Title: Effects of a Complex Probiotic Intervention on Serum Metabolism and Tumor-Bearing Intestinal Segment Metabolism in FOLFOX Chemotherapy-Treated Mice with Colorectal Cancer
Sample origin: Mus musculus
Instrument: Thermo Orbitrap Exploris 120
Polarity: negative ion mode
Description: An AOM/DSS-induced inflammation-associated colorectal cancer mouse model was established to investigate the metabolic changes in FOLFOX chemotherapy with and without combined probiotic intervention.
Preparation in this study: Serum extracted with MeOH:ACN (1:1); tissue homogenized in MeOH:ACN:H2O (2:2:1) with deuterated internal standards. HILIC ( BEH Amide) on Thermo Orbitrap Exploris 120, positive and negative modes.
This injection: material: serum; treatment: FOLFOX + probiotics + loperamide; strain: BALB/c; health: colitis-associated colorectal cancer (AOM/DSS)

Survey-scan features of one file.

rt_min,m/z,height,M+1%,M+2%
1.45,837.565,5.3e5,-,-
1.45,1049.349,3.7e5,-,-
1.45,904.756,2.5e5,-,-
1.45,916.510,2.3e5,113,-
1.45,784.501,2.2e5,-,-
1.45,941.512,2.2e5,177,-
1.45,781.006,1.5e5,-,-
1.45,1034.011,1.2e5,263,-
1.45,496.295,1.1e5,-,-
1.45,870.623,8.4e4,-,-
1.46,947.004,4.8e5,-,-
1.46,163.039,3.5e5,-,-
1.46,982.673,3.0e5,-,-
1.46,977.347,2.2e5,-,-
1.46,1172.767,2.0e5,77,-
1.46,1066.262,2.0e5,-,-
1.46,1015.010,1.9e5,-,-
1.46,891.505,1.8e5,-,-
1.46,984.004,1.8e5,-,-
1.46,126.987,1.8e5,-,-
1.46,1053.675,1.7e5,-,-
1.46,1080.511,1.6e5,-,-
1.46,1094.015,1.4e5,-,-
1.46,1187.015,1.4e5,-,-
1.46,106.922,1.2e5,-,-
1.46,948.250,1.1e5,-,-
1.46,901.553,1.0e5,-,-
1.46,1047.352,1.0e5,-,-
1.46,313.237,9.1e4,-,-
1.47,945.506,8.1e5,-,-
1.47,944.258,3.7e5,-,-
1.47,1105.015,3.5e5,-,-
1.47,287.089,3.1e5,-,-
1.47,1076.517,2.0e5,149,-
1.47,1012.014,1.8e5,99,-
1.47,899.552,1.5e5,-,-
1.47,1049.683,1.2e5,-,-
1.47,496.992,1.0e5,-,-
1.47,1025.510,1.0e5,-,-
1.47,770.251,9.3e4,-,-
1.48,1017.342,4.5e5,-,-
1.48,838.568,2.7e5,-,-
1.48,1078.014,2.6e5,-,-
1.48,943.344,2.4e5,-,-
1.48,946.753,2.3e5,-,-
1.48,869.621,2.2e5,-,-
1.48,1013.260,1.8e5,-,-
1.48,1158.517,1.7e5,-,-
1.48,1170.271,1.7e5,-,-
1.48,820.336,1.6e5,-,-
1.48,819.669,1.5e5,-,-
1.48,981.673,1.4e5,-,-
1.48,623.329,1.4e5,-,-
1.48,1156.021,1.2e5,-,-
1.48,108.919,1.2e5,-,-
1.48,786.500,1.0e5,-,-
1.49,1016.011,5.2e5,-,-
1.49,1018.008,3.7e5,-,-
1.49,930.260,3.0e5,-,-
1.49,1173.265,2.0e5,-,-
1.49,1091.764,1.9e5,83,-
1.49,915.513,1.8e5,93,-
1.49,981.008,1.6e5,-,-
1.49,1132.015,9.9e4,-,-
1.50,140.010,9.4e5,-,-
1.50,931.757,3.0e5,-,-
1.50,1079.512,2.6e5,-,-
1.50,800.671,2.0e5,-,-
1.50,220.031,1.9e5,-,-
1.50,903.259,1.9e5,-,-
1.50,929.005,1.9e5,-,-
1.50,837.751,1.9e5,-,-
1.50,931.006,1.8e5,107,-
1.50,1106.514,1.7e5,156,-
1.50,906.754,1.6e5,-,-
1.50,838.334,1.6e5,-,-
1.50,1016.342,1.6e5,-,-
1.50,1143.768,1.5e5,114,-
1.50,1183.523,1.4e5,96,-
1.50,201.053,1.4e5,-,-
1.50,1102.520,1.3e5,-,-
1.50,947.336,1.3e5,-,-
1.50,1079.761,1.2e5,77,-
1.50,643.658,1.2e5,-,-
1.50,876.667,1.2e5,-,-
1.50,1077.764,1.1e5,-,-
1.50,840.331,1.1e5,-,-
1.50,200.032,1.0e5,-,-
1.50,1171.518,9.3e4,-,-
1.50,1081.508,9.0e4,-,-
1.51,158.033,1.5e6,-,-
1.51,1014.681,4.5e5,-,-
1.51,978.679,4.1e5,-,-
1.51,1033.679,3.6e5,-,-
1.51,917.507,2.6e5,-,-
1.51,730.499,2.5e5,125,-
1.51,1031.682,2.2e5,-,-
1.51,925.676,2.0e5,-,-
1.51,891.007,1.9e5,-,-
1.51,980.341,1.8e5,-,-
1.51,767.332,1.8e5,-,-
1.51,351.056,1.8e5,-,-
1.51,1186.518,1.6e5,-,-
1.51,976.681,1.6e5,-,-
1.51,1011.011,1.5e5,-,-
1.51,194.010,1.4e5,-,-
1.51,819.003,1.3e5,-,-
1.51,924.345,1.3e5,-,-
1.51,983.005,1.2e5,-,-
1.51,972.509,1.2e5,-,-
1.51,470.279,1.2e5,-,-
1.51,93.511,1.1e5,-,-
1.51,1024.014,1.1e5,102,-
1.51,982.336,1.1e5,-,-
1.51,932.506,1.1e5,-,-
1.51,852.651,9.6e4,-,-
1.52,300.038,1.9e6,9,-
1.52,944.009,1.0e6,85,-
1.52,874.004,3.3e5,-,-
1.52,1018.674,3.0e5,-,-
1.52,1077.516,2.9e5,-,-
1.52,1011.759,2.6e5,86,-
1.52,1005.684,2.0e5,64,-
1.52,929.262,1.9e5,-,-
1.52,889.508,1.7e5,95,-
1.52,1156.521,1.4e5,162,-
1.52,1009.266,1.4e5,-,-
1.52,1118.267,1.4e5,87,-
1.52,797.649,1.4e5,-,-
1.52,1174.764,1.3e5,-,-
1.52,836.339,1.2e5,-,-
1.53,311.222,2.0e6,20,-
1.53,1010.263,2.2e5,-,-
1.53,729.501,2.0e5,-,-
1.53,1065.762,1.7e5,90,-
1.53,1049.516,1.0e5,-,-
1.53,294.178,9.3e4,-,-
1.55,947.252,1.8e5,-,-
1.55,1063.762,1.7e5,-,-
1.55,813.565,9.5e4,-,-
1.55,1092.017,7.8e4,-,-
1.56,1051.013,4.2e5,-,-
1.56,947.503,3.3e5,-,-
1.56,943.260,2.5e5,-,-
1.56,1049.017,1.9e5,-,-
1.56,1170.770,1.9e5,-,-
1.56,1159.516,1.8e5,-,-
1.56,838.252,1.6e5,100,-
1.56,1076.016,1.6e5,-,-
1.56,94.294,1.4e5,-,-
1.56,861.659,1.2e5,-,-
1.56,827.581,1.2e5,-,-
1.56,948.999,1.1e5,-,-
1.56,1118.763,1.1e5,-,-
1.56,1089.772,8.3e4,-,-
1.57,836.505,3.6e5,-,-
1.57,94.183,2.7e5,-,-
1.57,1172.268,2.5e5,-,-
1.57,1104.517,1.9e5,-,-
1.57,1091.267,1.7e5,-,-
1.57,923.574,1.6e5,-,-
1.57,1009.762,1.6e5,-,-
1.57,906.603,1.5e5,-,-
1.57,1185.019,1.4e5,-,-
1.57,893.002,1.4e5,-,-
1.57,795.638,8.8e4,-,-
1.58,305.053,2.7e5,-,-
1.58,919.006,2.5e5,-,-
1.58,932.755,2.3e5,89,-
1.58,167.033,2.0e5,-,-
1.58,907.601,1.9e5,-,-
1.58,1064.763,1.9e5,-,-
1.58,1144.268,1.8e5,-,-
1.58,551.992,1.7e5,-,-
1.58,921.573,1.6e5,-,-
1.58,500.985,1.0e5,-,-
1.58,303.978,9.5e4,-,-
1.59,835.628,4.4e5,29,-
1.59,1159.016,1.9e5,-,-
1.59,93.959,1.5e5,-,-
1.59,903.588,1.5e5,-,-
1.59,1169.771,1.3e5,-,-
1.59,1014.255,1.2e5,-,-
1.59,1030.352,9.9e4,-,-
1.59,363.208,8.8e4,-,-
1.59,824.627,8.1e4,-,-
1.60,137.024,1.8e5,-,-
1.60,942.261,1.0e5,-,-
1.60,246.981,9.2e4,-,-
1.61,739.551,1.1e6,44,-
1.61,871.686,1.5e5,-,-
1.61,928.760,1.0e5,-,-
1.61,1094.013,9.6e4,-,-
1.62,944.757,3.4e5,91,-
1.62,1090.269,1.2e5,-,-
1.62,675.665,1.1e5,-,-
1.62,1034.012,8.1e4,-,-
1.63,920.503,1.0e5,-,-
1.65,732.497,1.3e5,-,-
1.65,1078.761,9.6e4,-,-
